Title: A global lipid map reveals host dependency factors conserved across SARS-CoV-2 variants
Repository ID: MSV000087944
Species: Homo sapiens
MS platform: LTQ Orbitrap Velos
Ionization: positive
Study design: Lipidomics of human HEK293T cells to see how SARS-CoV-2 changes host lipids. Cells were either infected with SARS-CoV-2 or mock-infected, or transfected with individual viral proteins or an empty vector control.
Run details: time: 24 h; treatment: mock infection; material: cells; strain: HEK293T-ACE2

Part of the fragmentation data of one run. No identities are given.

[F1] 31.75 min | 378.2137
Mz 361.183 Int 15; Mz 360.266 Int 100; Mz 359.356 Int 8; Mz 342.252 Int 8; Mz 336.261 Int 8; Mz 334.258 Int 5; Mz 332.257 Int 6; Mz 321.289 Int 5; Mz 320.205 Int 8; Mz 319.211 Int 3; Mz 318.199 Int 14; Mz 314.347 Int 4; Mz 304.248 Int 4; Mz 300.268 Int 4; Mz 290.259 Int 7; Mz 248.226 Int 3; Mz 218.211 Int 3; Mz 164.169 Int 4; Mz 122.993 Int 8; Mz 111.117 Int 4; Mz 109.140 Int 4; Mz 101.110 Int 3; Mz 97.106 Int 4

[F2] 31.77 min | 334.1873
Mz 317.193 Int 29; Mz 316.129 Int 100; Mz 306.243 Int 6; Mz 299.221 Int 7; Mz 298.114 Int 11; Mz 292.177 Int 4; Mz 288.242 Int 8; Mz 276.302 Int 5; Mz 274.141 Int 18; Mz 236.146 Int 5; Mz 220.068 Int 6; Mz 186.967 Int 5; Mz 180.184 Int 9; Mz 170.984 Int 6; Mz 169.015 Int 9; Mz 166.916 Int 5; Mz 165.209 Int 4; Mz 155.147 Int 7; Mz 151.048 Int 5; Mz 149.031 Int 10; Mz 137.087 Int 4; Mz 123.121 Int 10; Mz 113.107 Int 10; Mz 111.039 Int 5; Mz 109.112 Int 7; Mz 101.133 Int 6; Mz 99.092 Int 5; Mz 97.132 Int 10

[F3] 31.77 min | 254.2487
Mz 237.233 Int 40; Mz 236.130 Int 100; Mz 222.216 Int 7; Mz 218.202 Int 10; Mz 212.195 Int 7; Mz 209.093 Int 5; Mz 208.170 Int 18; Mz 196.979 Int 8; Mz 196.102 Int 29; Mz 195.096 Int 4; Mz 194.160 Int 17; Mz 184.044 Int 7; Mz 182.216 Int 14; Mz 181.206 Int 5; Mz 179.131 Int 18; Mz 176.163 Int 7; Mz 169.094 Int 7; Mz 168.139 Int 19; Mz 156.974 Int 5; Mz 151.148 Int 4; Mz 150.140 Int 6; Mz 140.090 Int 9; Mz 138.140 Int 6; Mz 137.068 Int 24; Mz 123.123 Int 4; Mz 121.084 Int 6; Mz 111.124 Int 4; Mz 98.132 Int 6

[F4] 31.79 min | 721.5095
Mz 704.577 Int 19; Mz 703.596 Int 100; Mz 702.622 Int 82; Mz 686.747 Int 6; Mz 685.735 Int 14; Mz 684.751 Int 9; Mz 675.732 Int 6; Mz 667.834 Int 4; Mz 665.437 Int 14; Mz 663.454 Int 5; Mz 662.362 Int 8; Mz 661.499 Int 62; Mz 660.689 Int 20; Mz 659.706 Int 6; Mz 658.877 Int 8; Mz 647.605 Int 8; Mz 646.666 Int 5; Mz 643.653 Int 6; Mz 633.524 Int 9; Mz 617.526 Int 6; Mz 605.548 Int 7; Mz 604.794 Int 5; Mz 591.360 Int 8; Mz 589.463 Int 5; Mz 547.318 Int 4; Mz 531.476 Int 5; Mz 517.453 Int 4; Mz 184.037 Int 7

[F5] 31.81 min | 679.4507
Mz 662.480 Int 22; Mz 661.514 Int 100; Mz 660.699 Int 16; Mz 623.376 Int 49; Mz 619.510 Int 4; Mz 607.359 Int 7; Mz 605.348 Int 9; Mz 567.216 Int 8

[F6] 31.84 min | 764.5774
Mz 747.641 Int 39; Mz 746.676 Int 100; Mz 745.861 Int 60; Mz 736.825 Int 5; Mz 729.700 Int 9; Mz 728.779 Int 18; Mz 727.974 Int 7; Mz 722.768 Int 5; Mz 721.689 Int 7; Mz 720.662 Int 5; Mz 718.792 Int 7; Mz 710.700 Int 5; Mz 704.660 Int 14; Mz 703.809 Int 10; Mz 701.641 Int 5; Mz 689.710 Int 4; Mz 686.840 Int 6; Mz 684.169 Int 6; Mz 677.509 Int 6; Mz 663.557 Int 4; Mz 658.728 Int 5; Mz 642.646 Int 4; Mz 632.454 Int 6; Mz 578.450 Int 5; Mz 576.697 Int 5; Mz 574.633 Int 8; Mz 548.530 Int 6; Mz 461.395 Int 5

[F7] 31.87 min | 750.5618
Mz 733.656 Int 33; Mz 732.623 Int 100; Mz 731.630 Int 55; Mz 719.757 Int 4; Mz 715.665 Int 9; Mz 714.648 Int 19; Mz 713.627 Int 6; Mz 703.668 Int 4; Mz 697.425 Int 5; Mz 692.417 Int 7; Mz 690.537 Int 16; Mz 689.644 Int 8; Mz 688.832 Int 5; Mz 687.707 Int 10; Mz 676.756 Int 5; Mz 675.679 Int 5; Mz 674.724 Int 5; Mz 673.566 Int 6; Mz 663.613 Int 9; Mz 662.709 Int 6; Mz 661.608 Int 7; Mz 647.135 Int 9; Mz 632.570 Int 4; Mz 576.600 Int 4; Mz 520.354 Int 5; Mz 506.419 Int 4; Mz 464.546 Int 4; Mz 445.353 Int 5

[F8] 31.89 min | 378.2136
Mz 361.242 Int 30; Mz 360.268 Int 100; Mz 359.419 Int 4; Mz 343.174 Int 4; Mz 342.294 Int 15; Mz 336.332 Int 6; Mz 334.317 Int 5; Mz 332.374 Int 9; Mz 321.342 Int 5; Mz 320.321 Int 11; Mz 319.324 Int 5; Mz 318.221 Int 18; Mz 306.276 Int 4; Mz 300.292 Int 3; Mz 290.263 Int 5; Mz 262.094 Int 4; Mz 222.047 Int 4; Mz 219.977 Int 4; Mz 206.183 Int 5; Mz 191.102 Int 4; Mz 180.197 Int 3; Mz 164.215 Int 5; Mz 125.060 Int 4; Mz 123.073 Int 5; Mz 100.885 Int 4; Mz 99.054 Int 5; Mz 97.127 Int 8; Mz 95.095 Int 4

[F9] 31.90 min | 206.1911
Mz 201.019 Int 7; Mz 191.207 Int 27; Mz 189.177 Int 83; Mz 188.171 Int 100; Mz 178.125 Int 47; Mz 172.078 Int 14; Mz 164.085 Int 52; Mz 162.180 Int 31; Mz 161.180 Int 15; Mz 160.177 Int 21; Mz 150.130 Int 9; Mz 136.097 Int 9; Mz 135.116 Int 14; Mz 125.144 Int 3; Mz 122.110 Int 22; Mz 114.066 Int 21; Mz 108.121 Int 20; Mz 107.110 Int 5; Mz 96.074 Int 5

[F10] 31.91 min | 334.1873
Mz 317.153 Int 30; Mz 316.154 Int 100; Mz 305.749 Int 6; Mz 299.154 Int 9; Mz 288.241 Int 11; Mz 278.313 Int 5; Mz 276.198 Int 14; Mz 274.239 Int 17; Mz 260.179 Int 5; Mz 238.132 Int 6; Mz 235.194 Int 7; Mz 234.223 Int 6; Mz 210.236 Int 5; Mz 171.129 Int 15; Mz 169.161 Int 11; Mz 167.035 Int 8; Mz 164.089 Int 5; Mz 162.139 Int 5; Mz 155.176 Int 5; Mz 149.194 Int 5; Mz 137.116 Int 6; Mz 125.141 Int 5; Mz 123.119 Int 9; Mz 115.093 Int 8; Mz 113.049 Int 9; Mz 111.141 Int 10; Mz 109.110 Int 9; Mz 101.085 Int 13

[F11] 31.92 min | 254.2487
Mz 237.183 Int 31; Mz 236.163 Int 100; Mz 226.034 Int 6; Mz 222.215 Int 8; Mz 220.209 Int 5; Mz 219.223 Int 11; Mz 218.215 Int 13; Mz 212.184 Int 12; Mz 208.225 Int 13; Mz 198.173 Int 6; Mz 197.099 Int 7; Mz 196.113 Int 32; Mz 194.217 Int 28; Mz 193.064 Int 4; Mz 190.186 Int 3; Mz 184.238 Int 4; Mz 182.233 Int 16; Mz 179.098 Int 14; Mz 177.200 Int 5; Mz 169.157 Int 7; Mz 168.172 Int 15; Mz 166.113 Int 8; Mz 164.202 Int 4; Mz 155.193 Int 20; Mz 152.134 Int 4; Mz 150.169 Int 3; Mz 137.135 Int 25

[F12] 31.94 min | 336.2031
Mz 319.195 Int 22; Mz 318.185 Int 100; Mz 308.103 Int 6; Mz 301.158 Int 6; Mz 300.371 Int 13; Mz 294.251 Int 4; Mz 290.221 Int 8; Mz 279.296 Int 3; Mz 278.273 Int 6; Mz 277.149 Int 4; Mz 276.336 Int 12; Mz 275.703 Int 5; Mz 262.210 Int 6; Mz 248.283 Int 6; Mz 222.203 Int 8; Mz 219.138 Int 3; Mz 218.054 Int 4; Mz 201.165 Int 5; Mz 194.213 Int 3; Mz 179.204 Int 6; Mz 169.144 Int 4; Mz 164.119 Int 8; Mz 163.160 Int 3; Mz 137.067 Int 5; Mz 123.051 Int 10

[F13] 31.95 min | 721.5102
Mz 704.595 Int 16; Mz 703.627 Int 100; Mz 702.669 Int 63; Mz 686.528 Int 4; Mz 685.618 Int 14; Mz 684.666 Int 6; Mz 675.641 Int 6; Mz 674.705 Int 6; Mz 667.602 Int 4; Mz 665.469 Int 10; Mz 664.588 Int 6; Mz 663.526 Int 9; Mz 662.630 Int 5; Mz 661.546 Int 54; Mz 660.937 Int 18; Mz 659.738 Int 7; Mz 658.713 Int 7; Mz 647.620 Int 6; Mz 643.720 Int 5; Mz 633.614 Int 5; Mz 632.606 Int 5; Mz 617.599 Int 4; Mz 605.423 Int 7; Mz 603.585 Int 5; Mz 591.384 Int 6; Mz 589.549 Int 6; Mz 533.427 Int 5; Mz 184.120 Int 4

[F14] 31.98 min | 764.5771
Mz 747.604 Int 24; Mz 746.651 Int 100; Mz 745.891 Int 49; Mz 729.591 Int 14; Mz 728.774 Int 29; Mz 718.823 Int 7; Mz 710.404 Int 6; Mz 706.611 Int 10; Mz 705.707 Int 7; Mz 704.727 Int 24; Mz 704.077 Int 9; Mz 702.755 Int 10; Mz 690.509 Int 5; Mz 689.801 Int 6; Mz 684.338 Int 4; Mz 677.136 Int 7; Mz 676.385 Int 8; Mz 663.644 Int 5; Mz 657.919 Int 4; Mz 634.803 Int 6; Mz 633.561 Int 5; Mz 632.541 Int 5; Mz 593.092 Int 5; Mz 549.548 Int 4; Mz 522.331 Int 5; Mz 486.431 Int 5; Mz 291.142 Int 5; Mz 267.255 Int 5

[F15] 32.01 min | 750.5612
Mz 733.563 Int 30; Mz 732.631 Int 100; Mz 731.765 Int 65; Mz 730.946 Int 6; Mz 715.661 Int 22; Mz 714.688 Int 17; Mz 713.688 Int 10; Mz 706.570 Int 6; Mz 705.701 Int 7; Mz 704.577 Int 8; Mz 697.774 Int 5; Mz 696.547 Int 6; Mz 692.701 Int 8; Mz 691.816 Int 6; Mz 690.719 Int 27; Mz 689.793 Int 17; Mz 688.850 Int 8; Mz 687.662 Int 6; Mz 686.701 Int 6; Mz 678.417 Int 5; Mz 676.759 Int 5; Mz 672.857 Int 9; Mz 663.487 Int 11; Mz 662.506 Int 8; Mz 661.442 Int 9; Mz 649.657 Int 6; Mz 643.596 Int 7; Mz 620.635 Int 7

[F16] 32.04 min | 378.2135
Mz 361.300 Int 13; Mz 360.273 Int 100; Mz 359.323 Int 8; Mz 350.340 Int 4; Mz 343.261 Int 3; Mz 342.241 Int 8; Mz 336.312 Int 4; Mz 332.335 Int 4; Mz 321.289 Int 4; Mz 320.388 Int 4; Mz 318.269 Int 12; Mz 317.231 Int 4; Mz 315.203 Int 4; Mz 290.243 Int 3; Mz 248.228 Int 5; Mz 234.115 Int 3; Mz 222.155 Int 4; Mz 206.174 Int 3; Mz 152.094 Int 4; Mz 139.124 Int 4; Mz 123.139 Int 5; Mz 99.129 Int 4; Mz 97.078 Int 7

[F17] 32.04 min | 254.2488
Mz 237.103 Int 21; Mz 236.177 Int 100; Mz 222.156 Int 6; Mz 219.130 Int 7; Mz 218.130 Int 12; Mz 212.202 Int 8; Mz 210.210 Int 5; Mz 208.194 Int 10; Mz 197.145 Int 8; Mz 196.098 Int 32; Mz 195.135 Int 7; Mz 194.141 Int 33; Mz 182.164 Int 19; Mz 180.063 Int 9; Mz 179.139 Int 23; Mz 178.149 Int 5; Mz 176.141 Int 6; Mz 168.186 Int 19; Mz 155.135 Int 14; Mz 154.134 Int 5; Mz 152.106 Int 5; Mz 142.139 Int 8; Mz 139.152 Int 5; Mz 138.144 Int 7; Mz 137.155 Int 19; Mz 128.131 Int 5; Mz 123.088 Int 5; Mz 100.108 Int 62

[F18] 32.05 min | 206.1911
Mz 189.773 Int 6; Mz 189.155 Int 20; Mz 188.162 Int 100; Mz 178.179 Int 5; Mz 164.174 Int 30; Mz 161.189 Int 4; Mz 150.136 Int 4; Mz 149.007 Int 6; Mz 148.165 Int 13; Mz 147.147 Int 16; Mz 124.141 Int 4; Mz 121.989 Int 9; Mz 121.101 Int 5; Mz 111.134 Int 5; Mz 84.066 Int 9

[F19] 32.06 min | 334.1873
Mz 317.129 Int 42; Mz 316.219 Int 100; Mz 315.361 Int 9; Mz 306.353 Int 10; Mz 299.162 Int 7; Mz 298.279 Int 9; Mz 288.239 Int 9; Mz 276.197 Int 14; Mz 274.140 Int 22; Mz 262.245 Int 8; Mz 257.179 Int 5; Mz 234.211 Int 5; Mz 232.208 Int 5; Mz 204.208 Int 6; Mz 180.082 Int 7; Mz 178.114 Int 8; Mz 171.162 Int 15; Mz 167.134 Int 9; Mz 161.205 Int 5; Mz 149.006 Int 9; Mz 137.135 Int 6; Mz 123.097 Int 10; Mz 115.117 Int 12; Mz 113.105 Int 15; Mz 111.052 Int 9; Mz 101.009 Int 8; Mz 99.053 Int 7; Mz 97.106 Int 14

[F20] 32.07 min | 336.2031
Mz 319.172 Int 27; Mz 318.173 Int 100; Mz 308.221 Int 4; Mz 301.096 Int 9; Mz 300.135 Int 14; Mz 294.256 Int 5; Mz 293.220 Int 4; Mz 292.269 Int 4; Mz 290.224 Int 8; Mz 279.148 Int 4; Mz 278.196 Int 6; Mz 276.122 Int 16; Mz 274.198 Int 3; Mz 261.141 Int 3; Mz 260.209 Int 4; Mz 248.184 Int 5; Mz 237.256 Int 4; Mz 222.168 Int 7; Mz 179.154 Int 4; Mz 138.132 Int 4; Mz 137.115 Int 5; Mz 124.054 Int 5; Mz 123.052 Int 15; Mz 115.033 Int 9; Mz 111.140 Int 3; Mz 109.136 Int 3; Mz 99.070 Int 4; Mz 97.009 Int 5

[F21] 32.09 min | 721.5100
Mz 704.703 Int 20; Mz 703.619 Int 100; Mz 702.665 Int 88; Mz 689.535 Int 5; Mz 686.505 Int 8; Mz 685.579 Int 21; Mz 684.703 Int 15; Mz 675.779 Int 6; Mz 674.899 Int 7; Mz 665.550 Int 17; Mz 663.584 Int 7; Mz 662.736 Int 7; Mz 661.501 Int 71; Mz 660.860 Int 18; Mz 659.691 Int 5; Mz 647.570 Int 12; Mz 646.750 Int 8; Mz 643.575 Int 6; Mz 633.602 Int 10; Mz 632.539 Int 5; Mz 619.322 Int 6; Mz 617.092 Int 5; Mz 606.561 Int 5; Mz 605.543 Int 9; Mz 591.160 Int 7; Mz 589.520 Int 6; Mz 547.369 Int 5; Mz 449.397 Int 5

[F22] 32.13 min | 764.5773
Mz 747.552 Int 33; Mz 746.575 Int 100; Mz 745.562 Int 33; Mz 731.665 Int 5; Mz 730.926 Int 4; Mz 729.664 Int 9; Mz 728.776 Int 19; Mz 727.755 Int 11; Mz 720.575 Int 7; Mz 718.710 Int 9; Mz 711.615 Int 6; Mz 706.621 Int 7; Mz 705.332 Int 5; Mz 704.449 Int 15; Mz 702.610 Int 5; Mz 701.751 Int 4; Mz 690.596 Int 6; Mz 686.894 Int 4; Mz 677.667 Int 6; Mz 676.639 Int 7; Mz 663.526 Int 4; Mz 662.545 Int 4; Mz 647.085 Int 5; Mz 608.926 Int 6; Mz 605.513 Int 6; Mz 571.426 Int 6; Mz 513.383 Int 5; Mz 422.289 Int 4

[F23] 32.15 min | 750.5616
Mz 733.656 Int 36; Mz 732.605 Int 100; Mz 731.691 Int 54; Mz 718.514 Int 4; Mz 715.631 Int 12; Mz 714.533 Int 12; Mz 713.774 Int 5; Mz 697.544 Int 4; Mz 696.570 Int 4; Mz 692.417 Int 5; Mz 691.537 Int 7; Mz 690.580 Int 6; Mz 689.625 Int 10; Mz 687.678 Int 4; Mz 686.676 Int 4; Mz 675.559 Int 3; Mz 673.610 Int 4; Mz 672.665 Int 6; Mz 663.555 Int 9; Mz 662.620 Int 7; Mz 661.657 Int 5; Mz 650.751 Int 4; Mz 645.466 Int 4; Mz 634.578 Int 4; Mz 575.990 Int 3; Mz 562.477 Int 3; Mz 505.321 Int 4; Mz 468.069 Int 3

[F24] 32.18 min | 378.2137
Mz 361.314 Int 15; Mz 360.205 Int 100; Mz 346.360 Int 5; Mz 343.394 Int 4; Mz 342.339 Int 8; Mz 336.344 Int 5; Mz 334.354 Int 3; Mz 332.241 Int 6; Mz 324.386 Int 3; Mz 320.224 Int 6; Mz 319.252 Int 4; Mz 318.217 Int 15; Mz 317.391 Int 4; Mz 290.137 Int 5; Mz 283.137 Int 3; Mz 248.204 Int 4; Mz 169.172 Int 3; Mz 141.163 Int 4; Mz 123.047 Int 8; Mz 109.120 Int 3; Mz 97.097 Int 5; Mz 95.096 Int 3

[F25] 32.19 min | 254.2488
Mz 237.130 Int 23; Mz 236.244 Int 100; Mz 226.228 Int 6; Mz 219.132 Int 9; Mz 218.230 Int 15; Mz 208.170 Int 13; Mz 197.105 Int 6; Mz 196.106 Int 22; Mz 195.131 Int 4; Mz 194.240 Int 25; Mz 193.201 Int 5; Mz 182.235 Int 27; Mz 180.223 Int 13; Mz 179.119 Int 11; Mz 176.187 Int 5; Mz 166.040 Int 9; Mz 164.097 Int 4; Mz 155.204 Int 12; Mz 154.099 Int 6; Mz 142.115 Int 3; Mz 140.173 Int 8; Mz 139.184 Int 4; Mz 138.129 Int 4; Mz 137.151 Int 21; Mz 128.172 Int 4; Mz 121.056 Int 3

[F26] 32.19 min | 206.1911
Mz 188.171 Int 100; Mz 178.128 Int 36; Mz 164.177 Int 61; Mz 150.108 Int 45; Mz 149.170 Int 7; Mz 148.174 Int 20; Mz 135.139 Int 25; Mz 124.062 Int 13

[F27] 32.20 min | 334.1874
Mz 317.153 Int 36; Mz 316.155 Int 100; Mz 306.321 Int 6; Mz 299.111 Int 6; Mz 298.206 Int 20; Mz 292.219 Int 6; Mz 290.025 Int 5; Mz 278.185 Int 5; Mz 276.288 Int 8; Mz 274.153 Int 27; Mz 271.212 Int 5; Mz 262.284 Int 5; Mz 235.208 Int 5; Mz 222.222 Int 8; Mz 194.171 Int 5; Mz 180.177 Int 7; Mz 178.203 Int 7; Mz 171.154 Int 8; Mz 169.157 Int 9; Mz 164.138 Int 5; Mz 155.071 Int 5; Mz 149.132 Int 11; Mz 123.113 Int 10; Mz 115.156 Int 10; Mz 113.122 Int 10; Mz 111.150 Int 7; Mz 101.052 Int 12; Mz 97.104 Int 16

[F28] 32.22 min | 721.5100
Mz 704.612 Int 18; Mz 703.584 Int 100; Mz 702.637 Int 64; Mz 686.550 Int 7; Mz 685.551 Int 14; Mz 684.545 Int 6; Mz 677.690 Int 4; Mz 675.698 Int 7; Mz 674.984 Int 4; Mz 668.637 Int 5; Mz 665.469 Int 17; Mz 664.670 Int 4; Mz 663.562 Int 5; Mz 662.685 Int 5; Mz 661.508 Int 64; Mz 660.670 Int 16; Mz 658.764 Int 5; Mz 647.563 Int 7; Mz 646.565 Int 5; Mz 633.548 Int 5; Mz 632.831 Int 5; Mz 609.496 Int 4; Mz 605.534 Int 7; Mz 591.306 Int 4; Mz 589.416 Int 4; Mz 549.512 Int 5; Mz 531.267 Int 4; Mz 489.502 Int 4

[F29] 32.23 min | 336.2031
Mz 319.218 Int 31; Mz 318.238 Int 100; Mz 317.371 Int 14; Mz 308.277 Int 4; Mz 301.122 Int 7; Mz 300.189 Int 11; Mz 294.263 Int 5; Mz 290.160 Int 13; Mz 279.169 Int 3; Mz 278.239 Int 10; Mz 277.260 Int 4; Mz 276.174 Int 16; Mz 275.343 Int 4; Mz 262.203 Int 4; Mz 258.113 Int 4; Mz 237.302 Int 4; Mz 234.218 Int 4; Mz 232.215 Int 3; Mz 222.161 Int 9; Mz 220.264 Int 4; Mz 204.222 Int 6; Mz 201.183 Int 4; Mz 179.155 Int 4; Mz 164.153 Int 9; Mz 136.909 Int 14; Mz 123.065 Int 7; Mz 121.024 Int 5; Mz 109.134 Int 4

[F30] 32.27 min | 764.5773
Mz 755.203 Int 6; Mz 747.657 Int 25; Mz 746.730 Int 100; Mz 745.828 Int 45; Mz 731.694 Int 4; Mz 729.794 Int 8; Mz 728.616 Int 11; Mz 727.687 Int 9; Mz 722.767 Int 5; Mz 721.760 Int 7; Mz 718.758 Int 6; Mz 717.994 Int 6; Mz 711.793 Int 7; Mz 704.612 Int 23; Mz 703.700 Int 11; Mz 702.007 Int 5; Mz 690.262 Int 4; Mz 686.758 Int 7; Mz 684.627 Int 5; Mz 676.526 Int 5; Mz 632.629 Int 5; Mz 623.649 Int 6; Mz 570.531 Int 4; Mz 532.433 Int 6; Mz 520.453 Int 4; Mz 503.539 Int 4; Mz 462.020 Int 5; Mz 344.293 Int 5

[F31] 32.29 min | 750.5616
Mz 733.619 Int 29; Mz 732.647 Int 100; Mz 731.737 Int 62; Mz 715.615 Int 17; Mz 714.607 Int 16; Mz 713.549 Int 6; Mz 706.629 Int 7; Mz 697.581 Int 5; Mz 692.524 Int 10; Mz 691.536 Int 6; Mz 690.536 Int 15; Mz 689.559 Int 14; Mz 687.764 Int 8; Mz 678.716 Int 4; Mz 676.373 Int 9; Mz 675.545 Int 7; Mz 674.229 Int 6; Mz 663.615 Int 8; Mz 662.778 Int 15; Mz 620.397 Int 5; Mz 619.563 Int 4; Mz 618.490 Int 5; Mz 603.582 Int 4; Mz 576.535 Int 4; Mz 561.514 Int 4; Mz 549.506 Int 4; Mz 534.314 Int 4; Mz 309.237 Int 4

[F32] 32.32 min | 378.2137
Mz 361.219 Int 15; Mz 360.319 Int 100; Mz 350.339 Int 4; Mz 343.283 Int 4; Mz 332.315 Int 6; Mz 320.302 Int 3; Mz 319.320 Int 6; Mz 318.362 Int 19; Mz 316.352 Int 4; Mz 306.250 Int 4; Mz 301.302 Int 5; Mz 293.307 Int 3; Mz 290.343 Int 4; Mz 264.305 Int 4; Mz 248.187 Int 5; Mz 224.098 Int 4; Mz 178.985 Int 3; Mz 177.102 Int 3; Mz 163.171 Int 3; Mz 137.163 Int 4; Mz 123.063 Int 10; Mz 113.152 Int 5; Mz 101.107 Int 3

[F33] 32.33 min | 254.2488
Mz 237.131 Int 30; Mz 236.217 Int 100; Mz 220.252 Int 4; Mz 219.236 Int 7; Mz 218.151 Int 7; Mz 212.134 Int 8; Mz 208.123 Int 7; Mz 197.218 Int 8; Mz 196.141 Int 30; Mz 194.129 Int 24; Mz 184.130 Int 5; Mz 182.195 Int 19; Mz 181.135 Int 4; Mz 180.118 Int 6; Mz 179.144 Int 9; Mz 177.214 Int 3; Mz 176.180 Int 4; Mz 175.134 Int 4; Mz 168.100 Int 16; Mz 152.086 Int 3; Mz 151.152 Int 5; Mz 150.165 Int 11; Mz 142.134 Int 7; Mz 140.052 Int 4; Mz 138.163 Int 6; Mz 123.120 Int 8; Mz 100.118 Int 40

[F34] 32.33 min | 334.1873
Mz 317.296 Int 34; Mz 316.281 Int 100; Mz 315.339 Int 8; Mz 306.377 Int 7; Mz 299.285 Int 8; Mz 292.292 Int 9; Mz 290.258 Int 5; Mz 288.339 Int 6; Mz 280.087 Int 4; Mz 277.234 Int 5; Mz 276.222 Int 8; Mz 274.158 Int 22; Mz 272.277 Int 4; Mz 260.192 Int 5; Mz 243.194 Int 4; Mz 238.163 Int 4; Mz 235.285 Int 9; Mz 234.273 Int 4; Mz 193.966 Int 5; Mz 171.134 Int 10; Mz 169.056 Int 12; Mz 167.092 Int 8; Mz 149.115 Int 13; Mz 137.118 Int 7; Mz 122.071 Int 4; Mz 113.070 Int 11; Mz 101.083 Int 13; Mz 97.084 Int 13

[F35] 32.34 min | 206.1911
Mz 189.101 Int 41; Mz 188.141 Int 100; Mz 178.184 Int 62; Mz 164.109 Int 47; Mz 162.116 Int 15; Mz 160.142 Int 61; Mz 150.093 Int 40; Mz 149.079 Int 29; Mz 136.110 Int 70; Mz 135.093 Int 27; Mz 124.005 Int 4; Mz 121.134 Int 36; Mz 110.982 Int 10; Mz 109.139 Int 8; Mz 107.148 Int 9; Mz 84.107 Int 17; Mz 72.083 Int 7

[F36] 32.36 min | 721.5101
Mz 704.681 Int 19; Mz 703.562 Int 100; Mz 702.568 Int 76; Mz 686.553 Int 5; Mz 685.550 Int 15; Mz 684.675 Int 9; Mz 675.552 Int 7; Mz 674.400 Int 7; Mz 665.425 Int 12; Mz 664.570 Int 7; Mz 663.541 Int 8; Mz 662.364 Int 5; Mz 661.366 Int 96; Mz 659.777 Int 10; Mz 658.622 Int 7; Mz 647.667 Int 6; Mz 646.986 Int 7; Mz 643.691 Int 4; Mz 633.535 Int 7; Mz 632.643 Int 5; Mz 605.553 Int 5; Mz 603.463 Int 5; Mz 591.444 Int 8; Mz 589.414 Int 6; Mz 577.655 Int 5; Mz 547.524 Int 4; Mz 535.440 Int 4; Mz 184.087 Int 6

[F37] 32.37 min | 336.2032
Mz 319.240 Int 25; Mz 318.206 Int 100; Mz 307.931 Int 4; Mz 301.169 Int 4; Mz 300.317 Int 12; Mz 291.302 Int 4; Mz 290.290 Int 10; Mz 279.208 Int 3; Mz 278.206 Int 7; Mz 276.223 Int 16; Mz 261.300 Int 4; Mz 258.031 Int 4; Mz 251.178 Int 3; Mz 237.283 Int 6; Mz 236.277 Int 5; Mz 222.200 Int 6; Mz 206.202 Int 3; Mz 178.970 Int 6; Mz 166.134 Int 4; Mz 157.064 Int 4; Mz 124.103 Int 4; Mz 123.138 Int 10; Mz 97.119 Int 4

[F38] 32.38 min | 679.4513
Mz 662.456 Int 25; Mz 661.502 Int 100; Mz 660.871 Int 20; Mz 623.302 Int 56; Mz 619.453 Int 3; Mz 607.441 Int 6; Mz 605.356 Int 9; Mz 567.238 Int 9

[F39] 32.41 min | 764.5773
Mz 748.459 Int 5; Mz 747.670 Int 19; Mz 746.638 Int 100; Mz 745.701 Int 30; Mz 736.745 Int 6; Mz 729.701 Int 13; Mz 728.947 Int 11; Mz 728.151 Int 15; Mz 720.719 Int 7; Mz 718.631 Int 9; Mz 706.282 Int 6; Mz 705.277 Int 5; Mz 704.570 Int 31; Mz 702.619 Int 10; Mz 701.581 Int 13; Mz 692.716 Int 4; Mz 690.600 Int 8; Mz 688.715 Int 5; Mz 679.368 Int 5; Mz 675.811 Int 4; Mz 663.721 Int 6; Mz 660.566 Int 6; Mz 634.533 Int 5; Mz 632.589 Int 4; Mz 611.472 Int 5; Mz 587.086 Int 5; Mz 548.504 Int 4; Mz 389.326 Int 5

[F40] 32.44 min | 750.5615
Mz 733.625 Int 25; Mz 732.664 Int 100; Mz 731.647 Int 49; Mz 721.799 Int 5; Mz 715.660 Int 12; Mz 714.657 Int 25; Mz 713.793 Int 10; Mz 706.618 Int 6; Mz 705.752 Int 4; Mz 692.601 Int 7; Mz 691.737 Int 5; Mz 690.698 Int 15; Mz 689.694 Int 11; Mz 688.921 Int 7; Mz 687.830 Int 4; Mz 676.832 Int 5; Mz 674.759 Int 5; Mz 669.628 Int 4; Mz 663.636 Int 10; Mz 662.688 Int 4; Mz 632.559 Int 6; Mz 620.469 Int 5; Mz 619.394 Int 4; Mz 618.547 Int 6; Mz 607.310 Int 5; Mz 563.275 Int 4; Mz 503.395 Int 4; Mz 364.244 Int 4

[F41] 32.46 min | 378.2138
Mz 361.205 Int 18; Mz 360.242 Int 100; Mz 359.235 Int 8; Mz 343.279 Int 6; Mz 342.337 Int 6; Mz 336.294 Int 4; Mz 334.353 Int 7; Mz 332.290 Int 9; Mz 320.257 Int 8; Mz 319.259 Int 4; Mz 318.235 Int 17; Mz 307.225 Int 3; Mz 304.184 Int 5; Mz 290.241 Int 5; Mz 266.317 Int 5; Mz 264.214 Int 4; Mz 252.259 Int 4; Mz 248.280 Int 5; Mz 192.172 Int 3; Mz 168.103 Int 4; Mz 164.209 Int 5; Mz 138.019 Int 3; Mz 123.064 Int 10; Mz 113.067 Int 3; Mz 109.143 Int 4; Mz 99.101 Int 4; Mz 97.129 Int 6

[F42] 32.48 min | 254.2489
Mz 237.140 Int 48; Mz 236.124 Int 100; Mz 222.227 Int 4; Mz 220.239 Int 9; Mz 218.234 Int 12; Mz 212.164 Int 11; Mz 208.220 Int 12; Mz 197.165 Int 12; Mz 196.190 Int 42; Mz 194.236 Int 27; Mz 184.198 Int 4; Mz 182.219 Int 20; Mz 179.085 Int 21; Mz 176.109 Int 5; Mz 168.122 Int 19; Mz 164.126 Int 11; Mz 155.136 Int 16; Mz 154.154 Int 4; Mz 152.104 Int 4; Mz 151.072 Int 5; Mz 150.171 Int 7; Mz 140.112 Int 4; Mz 139.139 Int 6; Mz 137.158 Int 18; Mz 125.137 Int 4; Mz 123.998 Int 5; Mz 109.084 Int 5; Mz 100.140 Int 58

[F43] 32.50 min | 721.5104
Mz 704.655 Int 25; Mz 703.615 Int 100; Mz 702.696 Int 81; Mz 687.538 Int 5; Mz 686.561 Int 5; Mz 685.648 Int 13; Mz 684.846 Int 11; Mz 675.677 Int 7; Mz 665.372 Int 16; Mz 664.495 Int 7; Mz 663.558 Int 9; Mz 662.788 Int 8; Mz 661.486 Int 85; Mz 660.614 Int 22; Mz 659.749 Int 6; Mz 658.723 Int 7; Mz 657.626 Int 5; Mz 647.448 Int 7; Mz 643.716 Int 5; Mz 633.461 Int 7; Mz 632.635 Int 5; Mz 602.147 Int 6; Mz 591.396 Int 10; Mz 589.540 Int 6; Mz 547.565 Int 5; Mz 533.506 Int 7; Mz 477.407 Int 6; Mz 184.067 Int 5

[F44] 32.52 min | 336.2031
Mz 319.276 Int 22; Mz 318.239 Int 100; Mz 301.137 Int 7; Mz 300.140 Int 14; Mz 294.239 Int 7; Mz 290.137 Int 12; Mz 278.186 Int 9; Mz 276.247 Int 16; Mz 248.025 Int 4; Mz 237.183 Int 3; Mz 222.237 Int 8; Mz 220.104 Int 4; Mz 207.076 Int 4; Mz 206.045 Int 3; Mz 204.188 Int 4; Mz 182.173 Int 5; Mz 179.154 Int 3; Mz 164.096 Int 10; Mz 141.151 Int 3; Mz 137.078 Int 5; Mz 123.028 Int 9; Mz 115.084 Int 5; Mz 97.113 Int 5

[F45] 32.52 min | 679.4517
Mz 662.469 Int 25; Mz 661.518 Int 100; Mz 660.810 Int 21; Mz 623.293 Int 54; Mz 619.553 Int 3; Mz 607.348 Int 6; Mz 605.350 Int 10; Mz 567.242 Int 10

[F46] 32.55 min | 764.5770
Mz 747.774 Int 37; Mz 746.612 Int 100; Mz 745.660 Int 48; Mz 734.627 Int 7; Mz 729.678 Int 15; Mz 728.487 Int 16; Mz 722.070 Int 6; Mz 720.706 Int 8; Mz 718.463 Int 7; Mz 717.721 Int 6; Mz 711.853 Int 6; Mz 706.684 Int 8; Mz 705.580 Int 5; Mz 704.747 Int 20; Mz 704.115 Int 12; Mz 686.761 Int 5; Mz 676.749 Int 4; Mz 663.668 Int 6; Mz 649.756 Int 4; Mz 643.006 Int 4; Mz 634.506 Int 5; Mz 621.428 Int 4; Mz 590.437 Int 5; Mz 546.553 Int 4; Mz 519.550 Int 5; Mz 447.425 Int 4; Mz 445.251 Int 6; Mz 387.246 Int 4

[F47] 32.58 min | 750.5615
Mz 733.703 Int 33; Mz 732.585 Int 100; Mz 731.652 Int 47; Mz 715.526 Int 9; Mz 714.602 Int 16; Mz 713.663 Int 6; Mz 706.746 Int 6; Mz 697.627 Int 7; Mz 692.563 Int 8; Mz 691.756 Int 5; Mz 690.694 Int 13; Mz 689.899 Int 13; Mz 687.712 Int 5; Mz 686.686 Int 5; Mz 676.436 Int 5; Mz 674.550 Int 5; Mz 663.491 Int 11; Mz 662.580 Int 7; Mz 661.635 Int 9; Mz 660.576 Int 4; Mz 652.523 Int 7; Mz 632.592 Int 5; Mz 618.583 Int 4; Mz 602.974 Int 5; Mz 590.556 Int 6; Mz 561.575 Int 6; Mz 558.450 Int 4; Mz 544.558 Int 5

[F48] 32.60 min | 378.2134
Mz 361.298 Int 21; Mz 360.288 Int 100; Mz 349.086 Int 3; Mz 343.225 Int 4; Mz 342.271 Int 8; Mz 335.880 Int 4; Mz 334.291 Int 4; Mz 332.323 Int 4; Mz 320.261 Int 6; Mz 319.262 Int 5; Mz 318.172 Int 18; Mz 306.178 Int 5; Mz 278.114 Int 3; Mz 250.302 Int 3; Mz 248.273 Int 4; Mz 238.064 Int 3; Mz 206.175 Int 3; Mz 190.136 Int 3; Mz 165.154 Int 3; Mz 164.134 Int 4; Mz 139.154 Int 3; Mz 123.114 Int 7; Mz 121.146 Int 6; Mz 109.064 Int 7; Mz 99.138 Int 4; Mz 97.076 Int 5

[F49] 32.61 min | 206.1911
Mz 189.142 Int 63; Mz 188.179 Int 100; Mz 178.186 Int 31; Mz 164.110 Int 73; Mz 163.108 Int 19; Mz 160.080 Int 12; Mz 150.093 Int 15; Mz 149.119 Int 26; Mz 148.011 Int 12; Mz 137.105 Int 6; Mz 123.151 Int 9; Mz 122.007 Int 15; Mz 107.104 Int 9

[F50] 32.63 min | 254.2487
Mz 237.186 Int 35; Mz 236.105 Int 100; Mz 222.265 Int 8; Mz 220.255 Int 5; Mz 219.146 Int 10; Mz 218.204 Int 5; Mz 212.213 Int 7; Mz 208.240 Int 9; Mz 197.155 Int 8; Mz 196.124 Int 26; Mz 195.120 Int 5; Mz 194.100 Int 29; Mz 182.186 Int 23; Mz 181.115 Int 6; Mz 179.151 Int 18; Mz 176.063 Int 5; Mz 170.048 Int 7; Mz 168.196 Int 18; Mz 166.191 Int 6; Mz 156.192 Int 5; Mz 154.146 Int 7; Mz 142.170 Int 4; Mz 140.111 Int 5; Mz 139.113 Int 6; Mz 138.095 Int 7; Mz 137.047 Int 34; Mz 100.083 Int 73; Mz 86.055 Int 8

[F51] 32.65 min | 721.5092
Mz 704.590 Int 19; Mz 703.602 Int 100; Mz 702.639 Int 68; Mz 686.577 Int 6; Mz 685.678 Int 13; Mz 684.710 Int 8; Mz 675.566 Int 6; Mz 674.747 Int 5; Mz 665.439 Int 14; Mz 664.488 Int 4; Mz 663.494 Int 7; Mz 661.541 Int 63; Mz 660.849 Int 27; Mz 659.669 Int 5; Mz 658.770 Int 8; Mz 647.570 Int 7; Mz 645.591 Int 4; Mz 643.657 Int 5; Mz 633.206 Int 13; Mz 621.608 Int 5; Mz 617.247 Int 4; Mz 605.300 Int 5; Mz 603.080 Int 4; Mz 591.392 Int 7; Mz 589.582 Int 5; Mz 531.572 Int 4; Mz 489.467 Int 6; Mz 475.330 Int 4
